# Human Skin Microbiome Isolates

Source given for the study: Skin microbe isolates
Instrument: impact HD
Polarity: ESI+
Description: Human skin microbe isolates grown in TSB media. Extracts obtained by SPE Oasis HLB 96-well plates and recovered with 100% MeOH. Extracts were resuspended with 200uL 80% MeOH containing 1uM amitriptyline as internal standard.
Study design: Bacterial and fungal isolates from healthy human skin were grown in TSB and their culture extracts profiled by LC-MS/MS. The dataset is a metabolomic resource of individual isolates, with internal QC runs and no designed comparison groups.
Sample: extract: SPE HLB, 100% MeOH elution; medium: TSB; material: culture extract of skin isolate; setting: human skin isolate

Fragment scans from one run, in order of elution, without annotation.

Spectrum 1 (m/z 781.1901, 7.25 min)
[149.020, 14]
[223.045, 40]
[224.044, 33]
[225.027, 27]
[285.000, 47]
[286.996, 14]
[299.049, 65]
[300.052, 32]
[301.051, 34]
[355.059, 87]
[356.062, 67]
[357.058, 84]
[358.058, 19]
[359.021, 41]
[360.020, 30]
[361.017, 39]
[362.020, 15]
[371.097, 19]
[373.095, 27]
[429.081, 27]
[431.081, 24]
[781.190, 1000]

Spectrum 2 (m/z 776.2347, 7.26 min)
[73.013, 77]
[194.984, 87]
[223.046, 318]
[224.045, 80]
[225.026, 81]
[281.041, 133]
[284.998, 254]
[299.049, 463]
[300.053, 177]
[341.007, 67]
[355.059, 1000]
[356.060, 399]
[357.059, 254]
[359.018, 458]
[360.020, 104]
[361.019, 89]
[371.091, 260]
[372.092, 79]
[373.089, 79]
[429.083, 186]
[430.084, 106]
[445.113, 138]

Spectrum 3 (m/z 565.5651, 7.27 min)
[184.866, 30]
[233.107, 33]
[281.283, 184]
[282.268, 861]
[283.268, 134]
[284.282, 67]
[299.291, 148]
[300.291, 46]
[309.317, 110]
[310.301, 1000]
[311.302, 254]
[312.304, 43]
[327.324, 205]
[328.326, 34]
[563.318, 32]
[563.360, 60]
[565.568, 56]

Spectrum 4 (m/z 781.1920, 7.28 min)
[223.046, 43]
[225.029, 23]
[284.997, 32]
[297.072, 17]
[298.068, 19]
[299.051, 81]
[300.050, 47]
[301.050, 21]
[355.060, 87]
[356.061, 75]
[357.060, 73]
[358.059, 20]
[359.017, 32]
[360.018, 26]
[361.020, 28]
[371.090, 39]
[373.088, 23]
[415.028, 15]
[429.080, 15]
[430.086, 18]
[431.078, 29]
[781.191, 1000]

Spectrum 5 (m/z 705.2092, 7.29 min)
[137.104, 22]
[205.057, 22]
[224.048, 22]
[299.050, 27]
[355.063, 38]
[356.064, 32]
[359.017, 22]
[437.204, 31]
[495.263, 47]
[537.489, 23]
[551.321, 44]
[607.389, 73]
[663.455, 93]
[705.208, 1000]

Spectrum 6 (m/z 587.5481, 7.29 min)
[437.188, 75]
[455.983, 23]
[475.987, 21]
[558.013, 118]
[585.434, 29]
[586.047, 30]
[587.547, 1000]

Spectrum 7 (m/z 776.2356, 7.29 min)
[149.020, 101]
[194.984, 181]
[223.046, 449]
[225.025, 169]
[281.036, 98]
[284.998, 240]
[299.050, 444]
[300.052, 207]
[301.046, 108]
[341.007, 90]
[355.061, 1000]
[356.062, 403]
[357.060, 136]
[358.060, 99]
[359.020, 424]
[360.019, 99]
[361.018, 114]
[371.093, 222]
[372.090, 97]
[429.081, 229]
[430.087, 82]
[445.114, 112]

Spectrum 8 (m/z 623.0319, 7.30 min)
[269.923, 59]
[287.935, 43]
[289.930, 83]
[291.926, 40]
[331.944, 141]
[333.939, 39]
[351.951, 101]
[353.947, 62]
[373.957, 43]
[393.963, 280]
[413.971, 159]
[415.966, 144]
[455.982, 202]
[457.981, 59]
[475.989, 234]
[477.985, 421]
[478.984, 41]
[540.004, 1000]
[541.008, 100]
[558.016, 350]
[623.031, 968]

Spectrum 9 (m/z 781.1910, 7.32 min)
[124.059, 67]
[190.882, 55]
[223.044, 72]
[281.039, 66]
[299.051, 72]
[301.047, 53]
[355.059, 108]
[356.067, 48]
[357.055, 110]
[360.014, 63]
[361.016, 86]
[372.094, 45]
[373.092, 56]
[778.483, 45]
[781.190, 1000]

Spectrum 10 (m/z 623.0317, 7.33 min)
[269.922, 47]
[287.936, 45]
[289.930, 76]
[290.915, 43]
[291.927, 42]
[329.948, 54]
[331.944, 142]
[351.953, 93]
[353.946, 53]
[373.956, 52]
[393.964, 266]
[395.959, 56]
[413.970, 170]
[415.967, 158]
[455.983, 195]
[457.977, 65]
[475.989, 247]
[477.985, 371]
[540.004, 1000]
[541.007, 116]
[558.015, 366]
[623.031, 952]

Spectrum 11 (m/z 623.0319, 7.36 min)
[269.924, 48]
[274.919, 39]
[289.931, 68]
[329.947, 40]
[331.943, 128]
[333.941, 43]
[351.951, 94]
[353.946, 44]
[373.958, 40]
[393.963, 238]
[395.958, 43]
[413.971, 154]
[415.966, 158]
[455.982, 217]
[457.977, 54]
[475.990, 206]
[477.985, 389]
[478.982, 41]
[540.005, 1000]
[541.006, 87]
[558.016, 330]
[623.032, 832]

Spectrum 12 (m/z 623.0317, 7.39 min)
[125.965, 41]
[269.924, 49]
[287.934, 48]
[289.929, 77]
[290.915, 39]
[291.925, 42]
[331.943, 136]
[351.950, 90]
[353.945, 51]
[373.957, 54]
[393.964, 223]
[413.970, 154]
[415.966, 161]
[455.983, 188]
[457.980, 62]
[475.990, 223]
[477.985, 383]
[540.004, 1000]
[541.009, 103]
[558.014, 330]
[623.032, 957]

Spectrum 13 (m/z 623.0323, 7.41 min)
[125.965, 38]
[269.924, 52]
[287.933, 43]
[289.932, 53]
[290.914, 51]
[331.944, 129]
[333.940, 38]
[351.950, 95]
[353.948, 54]
[393.963, 229]
[395.959, 42]
[413.972, 148]
[415.967, 162]
[455.983, 196]
[457.980, 71]
[475.989, 230]
[477.985, 394]
[478.984, 39]
[540.004, 1000]
[541.008, 75]
[558.015, 353]
[623.031, 910]

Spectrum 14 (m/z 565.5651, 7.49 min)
[95.057, 36]
[171.041, 41]
[184.867, 41]
[281.279, 168]
[282.265, 1000]
[283.269, 179]
[284.282, 109]
[299.292, 222]
[309.313, 106]
[310.299, 884]
[311.299, 175]
[312.315, 73]
[327.331, 149]
[328.323, 90]
[563.388, 34]

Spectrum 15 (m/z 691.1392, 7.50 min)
[190.883, 37]
[223.047, 135]
[224.045, 57]
[225.027, 30]
[283.041, 35]
[283.248, 28]
[284.998, 66]
[286.995, 29]
[297.074, 38]
[299.046, 93]
[300.050, 32]
[301.048, 77]
[311.279, 72]
[355.060, 62]
[356.060, 47]
[357.064, 129]
[371.097, 34]
[431.081, 25]
[437.197, 37]
[687.453, 33]
[689.501, 80]
[691.142, 1000]

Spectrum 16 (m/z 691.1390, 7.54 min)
[190.884, 116]
[223.048, 51]
[225.032, 89]
[299.049, 102]
[300.048, 59]
[301.047, 58]
[311.286, 139]
[321.225, 52]
[353.259, 54]
[355.063, 53]
[355.126, 60]
[356.062, 54]
[357.062, 113]
[687.455, 51]
[689.438, 74]
[691.138, 1000]

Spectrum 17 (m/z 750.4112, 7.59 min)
[226.933, 21]
[284.800, 24]
[437.189, 22]
[709.383, 1000]
[710.386, 461]
[711.385, 628]
[712.383, 181]
[713.387, 55]
[750.401, 30]

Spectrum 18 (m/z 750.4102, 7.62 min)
[283.246, 29]
[654.430, 23]
[695.351, 33]
[709.383, 1000]
[710.387, 596]
[711.384, 588]
[712.386, 222]
[713.388, 70]

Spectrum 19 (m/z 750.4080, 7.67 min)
[654.431, 26]
[655.438, 25]
[666.423, 22]
[693.346, 27]
[709.383, 1000]
[710.386, 517]
[711.380, 566]
[712.385, 166]
[713.374, 29]

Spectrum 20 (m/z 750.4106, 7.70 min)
[709.382, 1000]
[710.385, 514]
[711.379, 501]
[712.385, 216]
[713.392, 23]

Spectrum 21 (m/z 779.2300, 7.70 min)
[195.118, 32]
[198.952, 27]
[355.059, 37]
[779.227, 1000]

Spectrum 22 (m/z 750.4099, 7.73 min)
[693.346, 25]
[695.355, 26]
[709.383, 1000]
[710.386, 603]
[711.383, 632]
[712.387, 237]
[713.389, 53]
[750.410, 22]

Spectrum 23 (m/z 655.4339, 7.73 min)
[255.115, 31]
[283.250, 44]
[311.282, 67]
[417.235, 29]
[443.287, 35]
[445.267, 298]
[446.271, 134]
[460.290, 1000]
[461.297, 344]
[462.299, 78]
[478.303, 32]
[655.434, 964]

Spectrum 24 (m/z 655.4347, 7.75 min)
[228.134, 26]
[255.124, 30]
[283.249, 40]
[417.238, 37]
[443.291, 34]
[445.265, 276]
[446.268, 71]
[460.290, 963]
[461.294, 386]
[462.303, 53]
[478.303, 25]
[655.433, 1000]

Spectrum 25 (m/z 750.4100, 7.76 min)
[693.356, 25]
[709.382, 1000]
[710.385, 516]
[711.383, 563]
[712.384, 258]
[713.386, 44]

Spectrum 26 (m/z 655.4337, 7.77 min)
[228.132, 45]
[255.119, 46]
[283.252, 37]
[311.280, 28]
[417.238, 36]
[443.292, 46]
[444.291, 25]
[445.266, 396]
[446.268, 89]
[447.281, 19]
[460.290, 947]
[461.294, 346]
[462.292, 48]
[463.284, 22]
[478.304, 33]
[655.434, 1000]

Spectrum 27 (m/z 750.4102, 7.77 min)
[693.355, 24]
[709.382, 1000]
[710.387, 468]
[711.381, 579]
[712.385, 242]
[713.388, 46]

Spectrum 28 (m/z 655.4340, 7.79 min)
[90.944, 28]
[216.900, 21]
[228.131, 25]
[255.112, 21]
[269.234, 22]
[283.250, 43]
[417.232, 27]
[443.289, 42]
[445.268, 311]
[446.269, 141]
[447.268, 21]
[460.290, 1000]
[461.293, 360]
[462.295, 59]
[652.563, 23]
[653.272, 38]
[655.433, 888]

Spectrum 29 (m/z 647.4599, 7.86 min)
[80.914, 39]
[147.093, 74]
[216.907, 30]
[291.105, 152]
[347.167, 189]
[348.177, 30]
[385.223, 51]
[441.283, 138]
[442.290, 52]
[591.400, 78]
[592.402, 31]
[608.420, 70]
[609.417, 52]
[644.364, 33]
[647.459, 1000]

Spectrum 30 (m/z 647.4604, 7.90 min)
[147.093, 120]
[189.144, 31]
[291.104, 102]
[292.112, 28]
[347.169, 208]
[348.169, 72]
[385.217, 47]
[441.288, 194]
[442.295, 113]
[591.400, 65]
[608.422, 111]
[609.426, 60]
[647.459, 1000]

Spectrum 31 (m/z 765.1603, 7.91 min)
[223.046, 100]
[224.048, 78]
[225.044, 56]
[283.037, 39]
[284.998, 84]
[299.051, 130]
[300.053, 51]
[301.051, 59]
[302.052, 74]
[355.059, 162]
[356.063, 151]
[357.059, 145]
[358.060, 109]
[360.013, 37]
[371.092, 44]
[417.038, 39]
[431.073, 38]
[432.084, 36]
[765.158, 1000]

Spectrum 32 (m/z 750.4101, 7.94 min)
[693.355, 23]
[709.382, 1000]
[710.387, 491]
[711.383, 530]
[712.386, 241]
[713.385, 42]

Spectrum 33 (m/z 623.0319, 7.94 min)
[289.932, 45]
[290.914, 58]
[291.927, 43]
[329.948, 42]
[331.941, 95]
[333.938, 47]
[351.952, 81]
[353.944, 40]
[373.956, 40]
[393.965, 181]
[413.970, 127]
[415.966, 136]
[455.982, 147]
[457.980, 75]
[475.990, 233]
[477.986, 373]
[478.990, 51]
[540.003, 999]
[541.006, 80]
[558.017, 325]
[623.032, 1000]

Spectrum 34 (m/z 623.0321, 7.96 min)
[287.937, 60]
[289.929, 53]
[290.912, 55]
[291.927, 47]
[331.945, 129]
[351.953, 98]
[353.944, 47]
[373.955, 46]
[393.964, 231]
[395.962, 48]
[413.970, 152]
[415.967, 146]
[455.984, 206]
[457.981, 56]
[475.989, 226]
[477.985, 372]
[478.976, 57]
[540.004, 1000]
[541.005, 92]
[558.015, 317]
[623.031, 962]

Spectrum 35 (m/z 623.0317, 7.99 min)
[269.926, 77]
[287.935, 49]
[289.932, 46]
[311.936, 49]
[331.942, 116]
[333.939, 47]
[351.950, 74]
[353.947, 60]
[391.969, 40]
[393.963, 231]
[395.964, 40]
[413.973, 173]
[415.967, 141]
[455.983, 178]
[457.979, 48]
[475.991, 213]
[477.985, 399]
[540.004, 993]
[541.008, 92]
[558.015, 320]
[623.031, 1000]

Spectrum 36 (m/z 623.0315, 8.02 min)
[125.965, 42]
[269.920, 45]
[289.927, 44]
[290.919, 51]
[311.936, 45]
[331.946, 118]
[333.935, 42]
[351.952, 78]
[353.943, 54]
[373.954, 60]
[393.966, 218]
[413.971, 194]
[415.965, 137]
[455.983, 204]
[457.975, 72]
[475.989, 241]
[477.984, 366]
[478.987, 58]
[540.004, 888]
[541.003, 74]
[558.016, 307]
[623.032, 1000]

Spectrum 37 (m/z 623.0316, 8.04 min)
[287.938, 47]
[289.929, 87]
[331.944, 116]
[349.954, 45]
[351.952, 84]
[353.947, 72]
[393.964, 191]
[395.964, 47]
[413.971, 124]
[415.966, 141]
[455.982, 182]
[457.977, 53]
[475.986, 213]
[477.985, 381]
[540.003, 1000]
[541.005, 67]
[558.013, 337]
[623.032, 966]

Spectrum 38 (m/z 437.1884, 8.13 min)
[162.976, 59]
[237.093, 48]
[377.223, 44]
[435.219, 62]
[437.187, 1000]

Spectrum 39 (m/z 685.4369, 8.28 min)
[685.331, 7]
[685.437, 1000]

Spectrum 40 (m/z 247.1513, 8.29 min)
[83.027, 53]
[107.031, 61]
[124.060, 1000]
[125.062, 25]
[148.063, 221]
[149.063, 29]
[165.093, 104]

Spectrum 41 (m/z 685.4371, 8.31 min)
[685.437, 1000]

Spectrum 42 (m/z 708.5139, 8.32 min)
[64.942, 49]
[226.930, 41]
[439.202, 174]
[440.210, 44]
[495.263, 671]
[496.269, 218]
[497.266, 57]
[551.327, 1000]
[552.330, 375]
[553.338, 87]
[607.391, 799]
[608.391, 266]
[609.394, 64]
[663.452, 723]
[664.459, 420]
[665.448, 47]
[705.363, 43]

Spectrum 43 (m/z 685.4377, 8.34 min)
[685.437, 1000]

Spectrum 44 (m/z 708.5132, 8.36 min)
[158.942, 115]
[196.972, 36]
[226.932, 33]
[383.135, 54]
[437.183, 70]
[439.200, 191]
[440.201, 58]
[495.265, 825]
[496.265, 300]
[497.274, 63]
[551.327, 1000]
[552.334, 298]
[553.333, 91]
[607.394, 896]
[608.398, 399]
[609.395, 68]
[663.456, 672]
[664.459, 418]
[665.459, 79]

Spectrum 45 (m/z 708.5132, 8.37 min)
[90.947, 54]
[158.944, 34]
[226.935, 52]
[437.188, 38]
[439.201, 221]
[440.199, 48]
[495.263, 992]
[496.266, 325]
[497.262, 65]
[551.326, 1000]
[552.330, 447]
[553.331, 78]
[607.392, 999]
[608.392, 391]
[609.397, 89]
[663.456, 727]
[664.461, 385]
[665.456, 121]
[705.356, 43]
[706.364, 37]

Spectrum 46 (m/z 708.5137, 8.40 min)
[196.977, 24]
[226.936, 33]
[383.133, 27]
[439.203, 139]
[440.204, 38]
[495.262, 962]
[496.266, 358]
[497.274, 55]
[551.327, 969]
[552.331, 457]
[553.334, 87]
[607.390, 1000]
[608.393, 465]
[609.399, 104]
[663.454, 609]
[664.461, 383]
[665.462, 98]
[705.385, 33]
[705.485, 31]
[708.505, 30]

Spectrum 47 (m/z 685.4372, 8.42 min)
[685.437, 1000]

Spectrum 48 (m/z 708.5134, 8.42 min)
[158.939, 31]
[226.935, 51]
[383.138, 32]
[439.198, 182]
[440.206, 43]
[495.262, 829]
[496.267, 307]
[497.273, 50]
[551.327, 1000]
[552.331, 326]
[553.332, 58]
[607.391, 720]
[608.398, 285]
[609.400, 67]
[663.453, 634]
[664.455, 280]
[665.461, 58]
[666.471, 25]
[705.368, 27]
[706.529, 22]
[708.518, 22]

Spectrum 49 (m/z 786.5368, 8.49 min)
[105.039, 88]
[122.069, 104]
[123.065, 37]
[124.060, 1000]
[125.062, 90]
[226.936, 62]
[439.196, 51]
[495.265, 129]
[496.262, 54]
[551.325, 260]
[552.322, 122]
[607.388, 212]
[608.393, 207]
[609.396, 33]
[663.451, 213]
[664.466, 56]
[783.192, 39]

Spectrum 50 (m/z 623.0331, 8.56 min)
[125.963, 62]
[158.942, 63]
[269.922, 41]
[274.915, 50]
[289.933, 54]
[331.944, 94]
[351.949, 73]
[393.965, 261]
[413.969, 174]
[415.963, 94]
[455.984, 143]
[457.975, 86]
[475.989, 254]
[477.985, 364]
[478.982, 41]
[496.002, 48]
[540.003, 1000]
[541.006, 125]
[558.017, 333]
[559.020, 58]
[620.703, 50]
[623.032, 999]

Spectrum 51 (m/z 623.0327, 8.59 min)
[90.944, 47]
[158.941, 70]
[204.955, 50]
[226.932, 58]
[289.930, 65]
[290.915, 57]
[331.943, 132]
[351.948, 99]
[391.967, 50]
[393.962, 223]
[395.960, 61]
[413.970, 208]
[415.967, 135]
[455.981, 223]
[457.979, 87]
[475.991, 234]
[477.986, 412]
[540.004, 1000]
[541.003, 64]
[558.014, 346]
[620.710, 64]
[623.030, 923]

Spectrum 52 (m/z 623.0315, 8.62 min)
[125.965, 57]
[289.932, 78]
[290.918, 56]
[291.928, 68]
[329.947, 56]
[331.945, 136]
[333.939, 72]
[351.951, 71]
[353.948, 76]
[373.958, 50]
[393.962, 162]
[395.955, 50]
[413.974, 148]
[415.961, 60]
[455.985, 170]
[457.977, 77]
[475.990, 265]
[477.988, 383]
[540.004, 974]
[541.006, 128]
[558.018, 288]
[623.030, 1000]

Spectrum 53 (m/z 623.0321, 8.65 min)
[125.965, 55]
[158.941, 64]
[226.935, 52]
[269.922, 44]
[287.933, 56]
[329.947, 82]
[331.946, 114]
[333.936, 42]
[351.952, 82]
[353.947, 58]
[373.955, 50]
[393.964, 242]
[413.973, 115]
[415.963, 124]
[455.979, 233]
[457.981, 94]
[475.988, 246]
[477.985, 353]
[540.003, 1000]
[541.009, 92]
[558.010, 339]
[623.030, 998]

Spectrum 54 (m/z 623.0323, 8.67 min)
[158.942, 55]
[226.932, 60]
[269.925, 56]
[287.940, 66]
[289.933, 61]
[291.925, 64]
[329.949, 55]
[331.945, 162]
[333.942, 68]
[351.953, 108]
[353.947, 76]
[393.963, 164]
[413.973, 179]
[415.965, 174]
[455.983, 202]
[475.989, 191]
[477.986, 435]
[540.005, 938]
[541.003, 74]
[558.015, 347]
[620.704, 91]
[623.031, 1000]

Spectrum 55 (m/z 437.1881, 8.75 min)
[158.939, 113]
[207.937, 44]
[226.934, 59]
[437.186, 1000]

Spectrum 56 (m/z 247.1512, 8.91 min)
[83.028, 65]
[107.030, 115]
[124.060, 1000]
[125.063, 56]
[148.062, 244]
[165.090, 137]
[189.093, 38]

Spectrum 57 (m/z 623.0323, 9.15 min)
[267.929, 46]
[269.922, 51]
[289.931, 88]
[290.917, 52]
[291.928, 51]
[331.943, 139]
[351.950, 101]
[353.943, 46]
[373.958, 44]
[393.964, 243]
[395.960, 50]
[413.971, 200]
[415.965, 164]
[455.983, 195]
[475.990, 247]
[477.984, 388]
[478.985, 57]
[540.004, 1000]
[541.008, 115]
[558.015, 280]
[559.018, 46]
[623.032, 988]

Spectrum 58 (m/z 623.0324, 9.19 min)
[125.965, 46]
[226.936, 46]
[269.923, 58]
[329.951, 46]
[331.942, 106]
[351.949, 51]
[353.945, 47]
[393.963, 194]
[395.960, 64]
[411.972, 45]
[413.971, 123]
[415.964, 142]
[455.982, 246]
[457.977, 50]
[475.989, 235]
[477.985, 324]
[540.004, 994]
[541.010, 121]
[558.014, 299]
[623.031, 1000]

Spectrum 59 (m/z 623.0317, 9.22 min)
[125.965, 45]
[158.943, 48]
[200.933, 43]
[216.904, 44]
[226.935, 65]
[269.923, 43]
[287.937, 44]
[289.930, 70]
[290.913, 52]
[331.942, 138]
[351.950, 87]
[393.964, 203]
[413.970, 161]
[415.965, 143]
[455.982, 129]
[457.977, 58]
[475.991, 237]
[477.982, 352]
[540.003, 1000]
[541.008, 95]
[558.014, 330]
[623.031, 896]

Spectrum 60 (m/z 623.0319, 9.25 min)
[200.933, 45]
[216.904, 44]
[226.934, 100]
[289.930, 94]
[290.913, 47]
[291.925, 47]
[331.943, 122]
[351.950, 62]
[373.958, 54]
[393.963, 225]
[395.961, 53]
[413.970, 126]
[415.966, 155]
[455.983, 167]
[457.982, 78]
[475.988, 207]
[477.987, 414]
[478.976, 48]
[540.004, 1000]
[541.008, 87]
[558.014, 316]
[623.031, 927]

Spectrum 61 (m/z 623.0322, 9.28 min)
[158.941, 59]
[216.904, 59]
[226.936, 70]
[269.924, 59]
[287.934, 56]
[289.930, 91]
[290.916, 47]
[291.926, 51]
[331.943, 121]
[351.952, 70]
[353.952, 53]
[393.964, 215]
[413.970, 113]
[415.967, 150]
[455.983, 250]
[457.980, 64]
[475.988, 199]
[477.986, 451]
[540.005, 1000]
[541.004, 101]
[558.015, 293]
[623.032, 888]

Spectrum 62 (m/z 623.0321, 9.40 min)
[287.935, 43]
[289.929, 50]
[331.942, 110]
[351.949, 73]
[353.946, 39]
[373.958, 53]
[393.963, 206]
[395.961, 40]
[413.971, 118]
[415.966, 122]
[455.982, 185]
[457.976, 48]
[475.988, 222]
[477.985, 353]
[540.003, 1000]
[541.008, 78]
[558.015, 304]
[623.032, 872]

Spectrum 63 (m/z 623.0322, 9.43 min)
[269.924, 51]
[287.936, 47]
[289.931, 83]
[290.914, 53]
[329.949, 47]
[331.944, 127]
[333.940, 45]
[351.950, 103]
[353.946, 56]
[393.964, 249]
[395.961, 52]
[413.971, 133]
[415.966, 133]
[455.982, 208]
[457.983, 60]
[475.989, 241]
[477.986, 391]
[478.986, 43]
[540.004, 1000]
[541.006, 85]
[558.014, 348]
[623.032, 839]
